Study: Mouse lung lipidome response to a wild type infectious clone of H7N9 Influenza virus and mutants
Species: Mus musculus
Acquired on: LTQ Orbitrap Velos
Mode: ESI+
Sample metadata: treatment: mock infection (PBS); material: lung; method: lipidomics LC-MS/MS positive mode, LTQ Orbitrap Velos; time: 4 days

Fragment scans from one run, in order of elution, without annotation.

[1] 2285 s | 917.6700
469.3584:54 470.3594:100 471.3611:56 899.7050:3

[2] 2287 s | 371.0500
129.0195:9 147.0269:7 195.0168:21 203.0879:2 237.2148:2 241.1164:10 259.1573:33 269.0284:4 294.9933:13 310.9228:9 313.1736:2 325.3405:4 328.2950:3 329.0189:100 352.2750:4 353.1165:26 354.3881:4 355.1124:24

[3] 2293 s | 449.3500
85.1024:39 86.0909:17 99.0971:31 100.0969:16 141.0795:100 142.1218:79 143.0955:22 149.0083:4 150.0867:2 287.7704:3 289.2455:45 290.1531:94 291.1218:99 307.2795:15 308.1966:48 309.1957:58 313.3070:7 431.3234:11

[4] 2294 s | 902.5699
286.9984:100 455.4086:47 456.3045:69 469.3477:99 470.4471:84 599.5488:16 623.5802:19 642.6427:8 647.3619:10 717.6044:35 761.5621:8 791.6554:8 815.5992:40 816.6809:11 817.5762:47 820.4868:10 842.4530:7 866.5385:19 870.8925:8 884.0833:10 884.7806:29 885.6388:14

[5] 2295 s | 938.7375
370.3615:15 566.2894:13 655.1476:18 673.5918:13 681.4314:15 696.4485:20 713.7568:16 792.6173:42 793.5551:100 841.0936:13 849.4106:20 851.5345:19 852.3258:14 856.5586:14 875.5731:35 878.6191:36 880.5503:34 881.5775:21 896.5969:17 902.6049:21 920.6602:71 921.7865:31

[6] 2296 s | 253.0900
100.1159:4 103.1046:3 111.0907:4 123.0856:6 127.1029:2 133.0109:2 135.1393:5 137.0811:3 154.8460:2 169.0458:13 177.0810:9 179.0556:4 192.9237:14 194.9260:82 196.9753:11 207.0915:12 210.0785:5 210.9769:73 217.1264:27 225.1620:5 235.1288:100 236.1082:10

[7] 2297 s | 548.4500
100.1118:100 101.1149:36 104.0261:4 108.8742:4 316.8412:5 332.0316:4 341.3024:6 348.2912:8 379.7386:4 461.2609:12 510.0652:6

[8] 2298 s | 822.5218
95.0854:2 102.0545:10 109.1006:2 124.9989:2 184.0723:100 257.1492:3 293.2255:2 311.2358:6 313.2715:8 367.2606:9 370.1707:5 386.1608:2 484.2444:2 548.2723:3 604.3342:5 623.4987:4 766.4359:9

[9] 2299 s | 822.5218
184.0004:15 313.2603:7 367.2856:17 386.1940:4 575.5837:6 588.4505:5 599.7035:5 604.3916:11 623.4928:100 625.4948:5 626.6429:7 627.5610:32 628.7580:6 637.5177:22 681.6642:7 721.5450:9 763.4530:7 765.5487:7 766.5066:28 767.5068:7 804.5217:52 805.4552:5

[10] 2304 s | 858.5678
207.9864:6 282.9927:8 576.5082:5 597.5317:2 598.6022:10 599.6244:5 651.6135:6 671.4766:2 673.5737:100 674.3108:3 717.7394:2 760.6864:4 771.5275:36 822.6908:3 826.5371:4 828.5267:3 840.6465:14 841.6398:3

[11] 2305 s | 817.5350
95.0857:5 109.1007:4 119.0850:4 155.0091:4 179.1042:4 184.0723:100 185.0759:9 186.0760:3 195.0016:11 198.9731:24 200.9781:3 203.1788:3 219.1731:37 220.1756:16 293.2093:5 313.2725:18 314.2760:23 315.2775:11 599.5030:8 600.5047:8 601.5072:39 633.5131:5

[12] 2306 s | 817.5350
184.0097:2 203.1353:4 219.1187:45 220.1009:19 577.3130:4 599.5457:14 600.5618:31 601.5543:100 631.8408:2 632.7133:5 633.5911:64 646.6565:5 647.6053:4 664.5763:4 688.6289:6 689.5126:10 744.5139:11 745.4590:30 759.6426:3 773.6196:2 799.9192:3 800.6409:7

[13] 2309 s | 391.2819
71.0863:11 113.0913:34 148.9796:96 166.9861:21 260.9869:23 279.1515:100 373.3546:7 374.3801:3

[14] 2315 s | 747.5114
184.0113:19 301.1788:4 313.2278:6 337.3851:7 417.2424:3 463.3785:3 467.3575:6 469.5330:5 491.3495:5 574.5102:3 575.5348:100 576.5223:5 589.8805:4 606.7226:9 621.5692:3 649.6686:12 673.4366:3 687.5579:5 688.5837:5 729.6431:31 730.7771:9 738.7249:4

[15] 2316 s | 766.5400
95.0852:6 109.1013:5 135.1162:4 158.1997:4 184.0721:100 198.9728:15 228.1249:4 246.9778:4 253.2364:4 313.2733:7 316.8476:4 320.0928:4 341.3031:12 385.8372:4 416.6573:4 447.3347:4 549.4836:54 625.5111:6 657.2778:5 727.1175:4 729.1279:4 747.0111:4

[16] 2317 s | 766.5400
184.0762:7 267.1871:3 311.2941:3 341.3822:7 375.4281:3 403.3854:3 437.3309:3 482.4068:2 510.4659:2 549.5458:100 550.4890:4 581.6626:3 625.5891:71 626.5896:2 685.7155:3 703.1447:2 703.8605:3 721.5540:4 723.2178:4 731.5780:2 748.5736:11 749.5826:12

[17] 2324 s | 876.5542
158.1196:2 184.0727:12 198.9729:35 221.0687:3 225.8485:2 506.2661:2 575.5029:7 616.5260:2 791.4757:100 816.4860:3

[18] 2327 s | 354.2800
103.0370:100 174.9977:74 309.2434:2 336.3459:9 337.2140:37

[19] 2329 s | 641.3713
194.9650:100 281.0732:14 282.0058:11 297.2225:13 298.1377:8 299.1417:4 300.0831:3 355.1520:11 356.1296:12 371.1855:7 372.1868:12 373.1482:2 456.3999:6 523.4758:2 578.4715:5 583.5673:3 596.1180:25 606.6434:3 622.5621:2 623.5721:9 624.4990:4 627.3653:2

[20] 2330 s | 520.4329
149.0752:7 151.1008:7 155.0846:7 179.0889:7 264.2597:15 390.2750:17 429.3929:6 439.2779:7 446.4148:10 447.3837:23 457.3235:20 460.4781:16 461.4854:7 462.3859:10 474.3033:7 475.3852:83 485.3983:7 501.6010:36 502.4311:98 503.3520:100 504.2134:18 520.4341:22

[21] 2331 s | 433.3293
99.1154:14 127.0738:55 141.0771:58 148.9916:39 210.9862:3 275.1531:100 289.1891:97 293.1432:23 307.2157:25 320.9475:25 321.9858:3 322.9429:21 415.4556:7 416.4156:3

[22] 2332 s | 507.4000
151.0048:4 155.0245:14 156.1870:5 195.0245:6 224.9264:4 289.1841:4 303.1600:4 307.2549:7 308.1999:4 349.2567:4 419.3649:4 444.3806:7 447.2947:16 448.3625:26 449.3955:7 461.4106:18 462.3051:100 463.3993:4 471.4427:11 472.3842:4 489.4018:85 490.4459:18

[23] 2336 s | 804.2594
267.0258:6 280.9827:37 296.9718:15 341.0605:17 355.0487:44 371.0573:57 385.2912:14 386.2626:20 388.9783:7 418.2600:26 419.2690:28 420.3317:8 429.0343:55 445.0938:46 503.0758:100 519.0427:19 523.2319:10 524.2344:9 619.5663:60 741.1204:56 785.5671:40 786.5402:24

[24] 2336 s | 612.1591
149.0440:28 167.0540:6 221.0830:23 222.0831:10 223.0630:38 225.0413:14 239.0932:12 266.9969:5 281.0495:39 282.0482:5 283.0480:7 283.2641:3 285.0081:35 286.0090:13 287.0056:20 299.0604:47 301.0585:11 355.0681:100 356.0694:27 357.0662:81 402.9780:14 417.0323:13

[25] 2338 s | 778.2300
184.0467:7 281.0677:12 283.0554:7 297.0609:7 355.0422:9 356.0591:6 357.0529:9 371.1121:16 372.1121:8 373.0846:13 429.1615:12 430.1245:8 431.1173:18 445.1142:11 446.1922:8 447.2094:14 503.1434:15 504.1470:15 505.1323:38 521.2177:10 742.5247:23 743.3191:100

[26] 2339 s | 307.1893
71.1002:9 85.1114:19 99.0833:8 141.0706:23 148.9773:100 166.9877:32 289.1693:33

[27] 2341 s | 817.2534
183.9965:43 184.9816:4 219.1788:12 313.2123:12 599.5474:100 600.5704:83 601.3495:6 630.5444:8 631.6123:56 632.6394:52 633.6266:4 644.7300:4 645.4974:9 663.6250:5 723.0469:4 745.6542:5 757.4714:4 772.5405:5 774.2804:5 781.6588:4 798.7245:37 799.6980:16

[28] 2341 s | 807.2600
90.8887:5 135.8210:5 143.9144:4 158.9245:5 184.0722:100 202.1523:5 241.9780:5 252.2925:6 321.9120:5 443.1569:5 447.3414:9 448.3475:7 575.4570:6 665.0955:5 695.2994:13 733.4181:8 776.0419:5 784.9530:6 793.8380:6

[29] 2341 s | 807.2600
184.0037:35 281.1294:34 282.0412:41 355.1115:34 356.1536:39 372.1067:56 373.1682:26 374.1340:28 430.1350:29 432.0842:41 445.2567:27 446.2527:46 448.1768:35 504.1613:41 505.2250:53 506.1575:74 621.6300:32 622.7526:29 666.6477:33 744.2377:100 751.5020:55 788.5809:32

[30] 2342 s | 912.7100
287.0894:24 604.5531:22 612.6501:18 630.2941:29 631.3306:18 649.5892:21 650.7917:17 652.5566:61 653.6880:22 727.6559:68 728.8718:16 758.1268:15 791.8444:18 792.5870:100 793.6442:34 820.6492:18 825.4083:29 827.4956:19 852.7213:17 853.8108:22 894.6801:29 895.6177:34

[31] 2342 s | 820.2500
91.0537:3 95.0851:6 105.0696:2 120.9655:13 124.0358:4 124.9991:2 176.9911:5 184.0721:42 195.0016:100 196.0063:3 222.0123:26 313.2697:2 415.2172:2 647.4947:2

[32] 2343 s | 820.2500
184.1034:3 194.9490:11 221.9584:10 575.5760:6 576.6545:4 599.6600:3 621.5458:6 625.5885:14 626.6172:5 634.7071:5 635.6161:3 647.5649:100 648.5619:49 665.6674:3 719.5782:8 761.6528:2 801.5706:4 802.7325:5

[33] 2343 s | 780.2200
281.9990:7 282.9702:10 357.1200:8 371.1242:8 372.1449:9 373.0531:14 374.1581:8 375.1705:8 431.0662:15 433.0789:7 447.1759:11 448.1322:6 449.1697:7 504.2110:8 505.1009:26 506.1324:14 507.0840:22 523.2073:6 721.5621:6 744.2642:18 745.1550:100 762.6094:6

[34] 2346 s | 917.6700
469.3265:57 470.3214:100 471.3076:62 917.6725:2

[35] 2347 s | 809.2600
184.0592:47 283.0442:18 357.1042:21 358.0346:19 371.2286:19 372.0833:23 373.1567:30 374.2131:28 431.0659:22 432.2087:25 505.1520:20 506.1238:51 507.1207:34 508.1476:29 623.6235:67 624.5978:100 637.6241:21 667.4470:28 746.1675:90 752.4375:21 790.6818:38 791.5868:23

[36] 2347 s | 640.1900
100.1115:7 112.9616:5 133.0564:4 173.8543:4 184.0726:8 223.0626:32 268.0758:4 281.0498:38 283.2614:7 297.0822:16 299.0604:51 335.1161:4 341.3005:14 355.0677:100 371.0994:8 405.9726:6 422.1663:5 495.5927:4 519.1751:4 583.1749:5 583.2334:6

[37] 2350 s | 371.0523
128.9498:4 147.0413:4 195.0247:10 241.1630:4 259.1620:15 295.0909:4 310.9650:4 328.9909:42 329.7203:3 353.0868:11 355.1148:100

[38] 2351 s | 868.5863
266.3289:4 563.6070:4 564.3806:7 575.5470:89 576.5037:4 584.2239:9 624.5455:5 627.5116:4 629.5599:14 683.5853:100 684.5426:3 687.5603:3 770.6877:5 781.6583:6 794.5513:5 808.5079:26 809.5750:7 810.6028:5 825.6591:3 832.7310:4 850.6702:31 851.7277:4

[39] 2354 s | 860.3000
207.9323:6 314.3322:4 599.6621:4 600.6934:13 624.4688:4 626.6226:4 653.5927:16 657.6067:8 673.6721:4 674.5614:10 675.6167:100 676.6659:9 761.7736:5 762.6349:9 772.5004:10 773.5194:34 800.7144:5 802.6686:4 816.6577:6 825.7670:4 841.6626:6 842.6824:37

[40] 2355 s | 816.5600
184.1010:6 341.3367:3 391.3752:2 397.3784:2 449.4242:4 466.5709:4 492.5412:3 575.4336:3 577.0518:4 581.6028:2 599.6666:66 600.7532:6 612.6915:2 617.6260:2 629.7689:10 631.6078:100 636.4252:3 644.4657:3 649.2047:3 797.7523:3 798.6874:9 799.6678:9

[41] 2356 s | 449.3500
85.1090:26 86.0715:9 141.0352:74 142.0579:53 143.0361:15 149.0119:4 150.0087:3 151.0236:2 289.0412:44 290.1082:100 291.1028:99 291.9309:3 307.1067:5 308.2531:16 309.1456:24 313.3128:2 431.4406:4

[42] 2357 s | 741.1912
301.2847:22 341.2581:27 380.2080:20 400.9099:28 403.3497:20 483.3292:22 524.4960:24 549.6495:22 556.4514:17 599.6302:43 600.5398:99 642.5875:30 643.5199:100 680.5848:17 681.6345:98 682.5464:63 683.6561:16 696.7924:31 711.4523:19 722.5490:52 723.5333:64 724.6229:33

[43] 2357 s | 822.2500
120.9656:19 124.0363:5 150.9550:3 173.8744:4 184.0722:100 185.0748:5 192.0502:3 194.0299:3 195.0022:10 204.1691:3 222.0124:84 223.0163:9 224.0140:3 303.9421:3 311.7023:3 339.9052:3 507.7740:3 559.9565:4 622.4875:12 639.4996:4 681.5049:5 691.2365:3

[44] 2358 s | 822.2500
184.0981:38 221.9623:100 222.9451:21 575.6439:19 577.7340:8 621.6575:6 622.6052:42 623.5823:16 627.7620:12 636.5879:7 637.6248:34 649.6589:67 650.4863:16 681.6765:12 720.5353:55 721.5970:27 761.7040:7 762.5563:12 763.6578:18 779.5468:26 803.6425:24 804.6835:74

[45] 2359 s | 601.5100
163.0873:12 175.2243:8 187.1292:5 203.1999:7 245.1669:6 249.2064:5 263.2039:14 265.2200:23 270.3065:7 271.3417:10 289.3042:7 313.2573:54 314.2730:100 315.2572:53 319.3607:21 321.3098:11 345.3684:32 503.4814:6 527.5616:11 545.5643:8 583.4622:23 584.5656:5

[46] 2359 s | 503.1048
147.0648:7 149.0441:100 167.0545:24 221.0832:16 225.0411:2 239.0933:8 281.0497:56 299.0602:80 326.9637:14 341.0167:9 344.9747:52 359.0262:12 415.0351:11

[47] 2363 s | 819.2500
184.0699:4 459.4207:3 463.3531:4 575.6940:15 581.4346:3 601.6577:6 602.6172:12 603.5999:3 633.5918:7 634.7588:27 646.5823:4 647.5303:100 648.4607:3 665.7964:5 678.6324:5 727.6152:5 738.3691:4 759.3848:4 760.7932:7 777.5861:3 800.9836:17 801.7495:2

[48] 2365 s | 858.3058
208.0311:5 283.0157:12 500.3654:3 575.5883:5 597.5966:10 598.5780:5 615.7014:3 651.6684:9 655.4944:4 671.5594:3 672.6361:6 673.6100:100 760.6643:6 769.5150:5 770.5930:21 771.5546:58 772.5400:3 798.4067:10 821.3945:3 826.7240:3 839.9319:8 840.6554:21

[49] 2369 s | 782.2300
184.0145:4 433.2175:1 507.1561:1 641.6611:4 722.5906:1 723.5540:3 747.1885:5 763.7051:1 764.5197:1 782.2377:100

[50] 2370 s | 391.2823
113.0769:33 148.9685:100 166.9939:21 260.9334:22 279.1116:94 279.8962:3 373.2989:8

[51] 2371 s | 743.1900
184.1073:13 194.9788:19 317.1905:6 341.4214:7 382.2886:15 383.2942:30 549.5779:13 560.6349:8 571.5559:32 601.6113:28 602.5707:100 644.7684:14 645.5859:37 657.3230:7 667.4885:9 682.9281:7 683.6079:25 684.6742:30 685.6503:8 708.3048:10 724.7891:29 725.6943:41

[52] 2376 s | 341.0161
122.9823:7 135.1550:5 151.0407:8 179.0972:7 209.1447:5 225.1550:6 248.2127:6 253.0988:7 266.2809:4 267.2350:11 281.2124:14 283.1186:4 285.1739:6 295.2653:12 296.3690:6 299.2028:19 305.1941:12 322.3668:13 323.1572:44 324.2585:7 324.9712:100 325.9614:40

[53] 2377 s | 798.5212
183.9479:32 192.0368:4 313.3191:4 343.2046:5 459.2689:5 496.3781:10 599.5027:65 602.9574:4 603.7079:4 613.5304:35 625.5400:4 626.5085:26 634.5413:5 657.5574:17 686.6416:4 697.5712:5 727.5338:9 739.5707:15 742.3740:4 762.5186:4 780.5125:100 781.6272:7

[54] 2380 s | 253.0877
109.1413:4 137.0930:4 141.0891:3 149.1042:3 169.0518:7 175.0806:4 177.1135:4 181.0656:6 193.0692:20 193.9001:2 194.9724:64 197.0435:11 210.2312:3 210.9984:82 211.7801:2 217.2533:31 225.1722:3 235.1421:100 236.1954:3

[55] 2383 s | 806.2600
281.0168:30 282.0527:30 355.1241:25 356.1814:15 357.1518:21 371.1469:48 372.1815:22 373.1495:32 429.1868:32 430.1668:24 431.1555:39 445.1959:25 446.1723:13 447.2165:33 503.1241:45 504.2000:46 505.1884:100 519.2164:16 621.6559:16 742.1523:14 743.1759:91 788.6237:28

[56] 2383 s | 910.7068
283.0988:32 526.3580:34 595.5046:17 605.3058:40 625.5146:17 628.4841:21 638.5980:17 648.6577:25 649.6542:28 650.6012:58 699.3572:22 725.6108:42 734.1764:17 767.9590:17 790.5581:24 791.5496:100 804.7167:19 823.9799:39 851.8232:17 852.5652:22 875.5568:52 892.4818:54

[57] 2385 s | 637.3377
147.1161:6 161.0354:7 179.0460:4 225.0663:10 243.0168:13 255.0765:13 281.1288:23 293.1290:5 297.1240:3 311.1391:31 319.0481:6 337.0222:6 337.1909:12 353.1856:3 367.2013:32 375.1099:11 385.2114:11 393.0843:6 431.1722:100 525.1733:6 581.2355:5 637.3385:46

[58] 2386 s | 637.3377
215.1024:3 229.0582:5 267.1735:3 281.1539:3 285.1852:5 297.1216:13 311.1409:5 319.0717:2 337.2284:3 353.2150:23 367.2188:13 375.1371:38 376.1380:2 385.3037:3 417.2024:4 431.2377:100 432.2216:8 525.3391:2 581.2903:43 619.4556:3

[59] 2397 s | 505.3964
124.8315:5 137.0098:9 249.1977:6 281.1675:9 283.1279:12 311.2679:4 355.2640:11 366.2867:10 369.4545:4 401.6776:17 416.2112:15 417.4360:8 418.4742:9 419.1829:4 429.2452:7 445.3795:21 459.4622:45 460.4414:100 487.4343:37 492.1963:6 497.0309:17 505.3991:5

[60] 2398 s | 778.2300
184.0339:21 281.1587:9 283.0834:14 355.0378:10 357.0794:11 361.2925:39 371.0967:15 372.0996:10 373.0772:16 418.2972:91 429.1124:11 431.1548:18 445.1037:10 447.2374:17 503.2125:14 504.2364:13 505.2181:39 538.4530:9 637.6558:9 742.4021:27 743.1984:100 760.6411:67

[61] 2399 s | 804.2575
184.1481:10 223.0959:7 281.0393:48 297.0490:15 341.1261:15 355.0625:46 371.0649:68 389.0827:8 429.1985:54 445.0948:39 503.1000:100 519.1340:27 609.7035:12 618.7274:7 619.5750:88 663.6481:15 740.6215:17 741.2524:46 745.7195:9 761.5149:21 785.6875:13 786.6466:23

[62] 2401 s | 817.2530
95.0844:7 101.9069:4 184.0719:86 185.0754:7 195.0019:11 198.9729:100 216.9844:6 235.0464:16 243.9917:8 311.0803:4 350.1922:4 393.1090:4 415.1342:4 439.2189:10 513.2457:7 535.2285:8 538.2458:7 562.2490:20 589.4145:4 601.5156:35 633.5089:6

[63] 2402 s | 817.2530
183.9767:4 198.8879:11 535.3060:4 562.3959:8 577.3350:7 583.4969:2 600.7693:5 601.5626:100 619.7144:2 632.5939:6 633.6217:69 645.6100:5 646.4757:4 689.4099:4 719.6156:2 731.4774:2 744.8135:3 773.8014:3 786.6047:3 799.6562:4 800.5944:11 801.6365:3
